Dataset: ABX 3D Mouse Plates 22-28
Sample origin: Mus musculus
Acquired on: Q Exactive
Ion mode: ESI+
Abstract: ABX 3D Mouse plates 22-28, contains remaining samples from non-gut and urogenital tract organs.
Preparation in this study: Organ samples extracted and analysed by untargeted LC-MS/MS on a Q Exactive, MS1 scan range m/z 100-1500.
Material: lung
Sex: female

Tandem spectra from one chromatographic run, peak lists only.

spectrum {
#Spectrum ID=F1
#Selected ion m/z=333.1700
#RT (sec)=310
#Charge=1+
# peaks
[333.167, 1000], [222.037, 86], [277.103, 29], [310.855, 26], [315.194, 26], [115.965, 26], [180.923, 24], [105.070, 23], [69.061, 20], [297.938, 20]
[53.907, 17]
}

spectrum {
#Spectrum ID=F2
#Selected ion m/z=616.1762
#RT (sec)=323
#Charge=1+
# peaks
[616.178, 1000], [557.163, 551], [498.152, 143], [558.164, 108], [164.884, 33], [520.702, 32], [214.161, 31], [86.097, 30], [429.333, 29], [282.800, 28]
[444.061, 26]
}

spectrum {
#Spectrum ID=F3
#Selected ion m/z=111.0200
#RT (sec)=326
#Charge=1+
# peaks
[88.004, 1000], [97.010, 329], [89.002, 247], [87.004, 151], [98.007, 76], [70.958, 71], [70.942, 59], [78.999, 49], [77.999, 36], [69.934, 22]
[88.952, 20], [88.968, 20], [57.935, 13], [79.997, 11]
}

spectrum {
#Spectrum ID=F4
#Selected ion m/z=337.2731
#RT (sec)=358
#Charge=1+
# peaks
[337.271, 1000], [67.054, 774], [95.085, 604], [81.070, 600], [69.070, 518], [225.074, 437], [109.101, 301], [55.055, 247], [93.070, 231], [107.085, 225]
[83.086, 143], [121.101, 132], [57.034, 117], [79.054, 114]
}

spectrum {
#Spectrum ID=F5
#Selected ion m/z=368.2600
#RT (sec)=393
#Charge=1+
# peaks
[368.260, 1000], [100.112, 104], [308.259, 102], [99.080, 72], [154.123, 66], [196.133, 63], [91.054, 61], [346.671, 61], [212.062, 61], [95.085, 59]
[348.239, 57], [71.086, 56], [72.097, 51], [291.234, 50]
}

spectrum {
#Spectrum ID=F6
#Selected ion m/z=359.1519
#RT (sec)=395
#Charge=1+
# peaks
[341.178, 1000], [185.010, 460], [203.021, 446], [189.006, 408], [359.149, 336], [174.990, 261], [317.209, 132], [117.960, 115], [140.984, 94], [197.012, 93]
[169.015, 92], [318.212, 87], [217.050, 86], [342.184, 85]
}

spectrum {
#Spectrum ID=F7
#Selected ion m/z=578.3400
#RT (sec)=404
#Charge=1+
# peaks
[184.073, 1000], [86.097, 160], [437.325, 118], [71.049, 32], [99.044, 29], [125.000, 27], [135.118, 24], [410.935, 21], [377.209, 21], [529.191, 20]
[530.582, 20], [257.894, 19], [300.043, 19], [114.896, 18]
}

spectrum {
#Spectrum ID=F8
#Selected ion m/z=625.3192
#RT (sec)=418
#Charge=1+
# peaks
[184.073, 1000], [191.106, 476], [251.128, 191], [86.097, 162], [209.118, 95], [163.075, 57], [119.085, 50], [155.070, 49], [105.070, 44], [185.077, 44]
[91.054, 39], [147.117, 39], [269.141, 33], [426.212, 32]
}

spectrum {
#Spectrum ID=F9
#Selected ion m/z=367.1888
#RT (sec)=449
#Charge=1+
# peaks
[303.146, 1000], [174.990, 479], [189.006, 425], [173.011, 412], [321.157, 373], [158.995, 361], [116.972, 305], [285.136, 245], [177.006, 226], [131.000, 182]
[116.985, 168], [170.995, 164], [326.162, 161], [187.026, 150]
}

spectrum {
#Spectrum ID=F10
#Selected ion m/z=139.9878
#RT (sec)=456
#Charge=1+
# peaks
[116.972, 1000], [57.935, 159], [98.961, 106], [74.097, 71], [139.988, 54], [56.965, 21], [72.937, 16], [98.984, 15], [126.967, 12], [113.964, 12]
}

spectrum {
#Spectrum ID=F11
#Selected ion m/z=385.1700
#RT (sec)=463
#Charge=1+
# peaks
[189.006, 1000], [385.167, 976], [174.990, 498], [170.995, 339], [140.984, 326], [211.026, 305], [185.011, 239], [167.000, 210], [215.020, 207], [143.000, 194]
[223.026, 193], [131.000, 175], [203.021, 173], [209.011, 170]
}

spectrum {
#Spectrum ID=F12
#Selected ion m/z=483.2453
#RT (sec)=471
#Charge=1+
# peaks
[483.246, 1000], [170.979, 704], [437.204, 511], [124.938, 341], [62.982, 285], [183.042, 54], [313.270, 46], [421.381, 37], [222.957, 36], [351.041, 32]
[110.989, 30]
}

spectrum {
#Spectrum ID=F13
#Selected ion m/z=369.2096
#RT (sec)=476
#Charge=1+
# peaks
[369.210, 1000], [57.752, 44], [123.528, 43], [51.473, 42], [54.396, 38], [59.258, 38], [54.525, 35]
}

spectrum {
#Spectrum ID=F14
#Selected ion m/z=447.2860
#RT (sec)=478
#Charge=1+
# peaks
[183.042, 1000], [155.010, 956], [98.984, 401], [134.982, 205], [313.276, 60], [71.086, 48], [309.758, 47], [155.072, 43]
}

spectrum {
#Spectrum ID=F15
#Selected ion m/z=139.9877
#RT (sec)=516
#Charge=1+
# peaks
[116.972, 1000], [57.935, 180], [98.961, 105], [74.097, 98], [139.988, 64], [72.937, 18], [113.964, 13], [117.976, 12], [56.943, 11], [126.967, 11]
}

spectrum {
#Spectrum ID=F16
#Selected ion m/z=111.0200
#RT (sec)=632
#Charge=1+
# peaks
[88.004, 1000], [97.010, 448], [89.002, 257], [98.007, 119], [70.066, 72], [78.999, 44], [69.045, 42], [83.060, 25], [93.045, 14], [106.015, 14]
[94.066, 12], [94.004, 12], [76.999, 10]
}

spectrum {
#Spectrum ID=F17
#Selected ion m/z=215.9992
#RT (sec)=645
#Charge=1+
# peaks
[87.977, 1000], [173.989, 472], [131.163, 67], [68.097, 52]
}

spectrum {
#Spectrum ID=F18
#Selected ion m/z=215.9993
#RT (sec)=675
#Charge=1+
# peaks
[87.977, 1000], [173.989, 515], [196.926, 62], [69.008, 55]
}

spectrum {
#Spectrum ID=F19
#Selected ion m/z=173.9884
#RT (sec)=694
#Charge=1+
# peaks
[132.081, 1000], [118.065, 811], [58.074, 674], [51.050, 508]
}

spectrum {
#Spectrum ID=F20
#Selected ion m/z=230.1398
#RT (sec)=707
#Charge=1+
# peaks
[230.142, 1000], [148.087, 271], [189.113, 162], [58.066, 66], [149.082, 46], [172.087, 42], [213.114, 42], [188.118, 37], [107.060, 32], [149.071, 31]
[190.097, 28], [147.092, 15], [189.075, 13], [108.081, 10]
}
